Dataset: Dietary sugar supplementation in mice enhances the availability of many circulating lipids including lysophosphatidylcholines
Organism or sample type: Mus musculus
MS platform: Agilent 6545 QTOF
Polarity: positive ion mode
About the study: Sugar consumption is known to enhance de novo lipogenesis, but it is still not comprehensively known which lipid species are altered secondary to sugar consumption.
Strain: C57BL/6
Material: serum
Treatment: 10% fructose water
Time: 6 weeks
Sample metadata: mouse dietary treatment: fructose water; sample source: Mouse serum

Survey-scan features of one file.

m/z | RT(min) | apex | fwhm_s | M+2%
675.9 | 2.89 | 1.3e3 | 11 | -
675.4 | 2.90 | 2.2e3 | 9 | -
449.2 | 2.90 | 1.2e3 | 9 | -
302.3 | 2.90 | 1.0e3 | 6 | -
713.5 | 2.90 | 8.2e2 | 8 | -
692.5 | 2.91 | 6.2e2 | 6 | -
184.1 | 2.91 | 4.8e2 | 5 | -
350.3 | 2.92 | 4.4e2 | 5 | -
588.9 | 2.92 | 4.0e2 | 6 | -
653.9 | 2.93 | 2.0e3 | 11 | -
691.5 | 2.93 | 1.0e3 | 8 | -
1200.7 | 2.93 | 5.8e2 | 12 | -
653.4 | 2.94 | 2.6e3 | 11 | -
278.2 | 2.94 | 9.9e2 | 8 | -
692.0 | 2.94 | 9.4e2 | 6 | -
704.9 | 2.94 | 5.3e2 | 150 | -
606.3 | 2.94 | 5.3e2 | 7 | -
242.9 | 2.94 | 4.5e2 | 16 | -
515.4 | 2.95 | 2.2e3 | 3 | -
669.5 | 2.95 | 1.5e3 | 7 | -
610.9 | 2.95 | 3.8e2 | 7 | -
670.0 | 2.96 | 1.1e3 | 7 | -
592.3 | 2.96 | 9.7e2 | 8 | -
522.2 | 2.97 | 9.2e2 | 9 | -
631.9 | 2.97 | 2.6e3 | 11 | -
647.4 | 2.97 | 1.6e3 | 7 | -
610.4 | 2.97 | 1.1e3 | 13 | -
1156.7 | 2.97 | 1.0e3 | 11 | -
578.9 | 2.97 | 3.7e2 | 10 | -
515.4 | 2.99 | 2.6e3 | 2 | -
647.9 | 2.99 | 1.0e3 | 8 | -
625.9 | 3.01 | 1.4e3 | 9 | -
625.4 | 3.02 | 2.2e3 | 8 | -
468.3 | 3.02 | 6.4e2 | 7 | -
604.4 | 3.02 | 6.1e2 | 11 | -
566.4 | 3.03 | 1.7e3 | 9 | -
1113.7 | 3.03 | 1.1e3 | 11 | -
405.2 | 3.03 | 4.6e2 | 5 | -
516.4 | 3.04 | 1.0e3 | 10 | -
1157.7 | 3.04 | 6.7e2 | 13 | -
285.2 | 3.04 | 4.0e2 | 10 | -
288.3 | 3.04 | 3.7e2 | 5 | -
535.3 | 3.06 | 4.3e2 | 8 | -
200.2 | 3.06 | 3.8e2 | 4 | -
603.4 | 3.07 | 2.0e3 | 8 | -
581.9 | 3.07 | 1.6e3 | 11 | -
603.9 | 3.07 | 1.5e3 | 9 | -
658.5 | 3.07 | 5.9e2 | 11 | -
258.3 | 3.07 | 5.0e2 | 12 | -
1112.7 | 3.07 | 1.7e3 | 11 | -
924.8 | 3.07 | 1.0e3 | 80 | -
732.5 | 3.07 | 6.1e2 | 13 | -
581.4 | 3.08 | 2.6e3 | 11 | -
566.9 | 3.08 | 6.7e2 | 13 | -
534.8 | 3.08 | 4.9e2 | 11 | -
241.2 | 3.08 | 4.5e2 | 7 | -
964.6 | 3.08 | 3.5e2 | 6 | -
559.9 | 3.09 | 1.7e3 | 10 | -
566.4 | 3.09 | 1.6e3 | 3 | -
416.2 | 3.09 | 4.1e2 | 5 | -
502.4 | 3.10 | 1.8e3 | 4 | -
219.2 | 3.10 | 6.9e2 | 6 | -
486.3 | 3.11 | 1.2e3 | 7 | -
245.2 | 3.11 | 8.8e2 | 6 | -
277.2 | 3.11 | 6.0e2 | 22 | -
184.1 | 3.11 | 4.3e2 | 6 | -
559.4 | 3.12 | 2.4e3 | 12 | -
264.2 | 3.12 | 1.7e3 | 5 | -
334.2 | 3.12 | 1.4e3 | 6 | -
399.2 | 3.12 | 1.1e3 | 7 | -
1100.8 | 3.12 | 8.5e2 | 39 | -
336.2 | 3.12 | 4.9e2 | 5 | -
500.3 | 3.12 | 2.0e3 | 6 | -
371.3 | 3.13 | 9.6e2 | 3 | -
512.8 | 3.13 | 4.9e2 | 11 | -
1298.7 | 3.14 | 6.7e2 | 101 | -
1025.6 | 3.15 | 2.6e3 | 10 | -
268.3 | 3.15 | 6.4e2 | 7 | -
920.6 | 3.15 | 5.4e2 | 12 | -
513.3 | 3.15 | 4.6e2 | 9 | -
640.4 | 3.16 | 8.4e2 | 8 | -
640.9 | 3.16 | 5.8e2 | 8 | -
537.9 | 3.17 | 1.9e3 | 9 | -
876.5 | 3.17 | 5.8e2 | 12 | -
1056.7 | 3.17 | 5.4e2 | 13 | -
478.8 | 3.17 | 4.4e2 | 3 | -
924.8 | 3.17 | 1.0e3 | 52 | -
543.4 | 3.17 | 5.1e2 | 6 | -
1474.7 | 3.17 | 4.7e2 | 51 | -
251.2 | 3.17 | 4.3e2 | 5 | -
572.9 | 3.18 | 1.8e3 | 430 | -
938.6 | 3.18 | 1.6e3 | 11 | -
748.8 | 3.18 | 1.3e3 | 10 | -
490.8 | 3.18 | 6.8e2 | 8 | -
372.3 | 3.18 | 3.4e2 | 5 | -
1012.7 | 3.19 | 9.8e2 | 8 | -
515.9 | 3.20 | 1.6e3 | 10 | -
242.9 | 3.20 | 4.1e2 | 13 | -
458.3 | 3.20 | 3.9e2 | 7 | -
477.8 | 3.21 | 2.4e3 | 12 | -
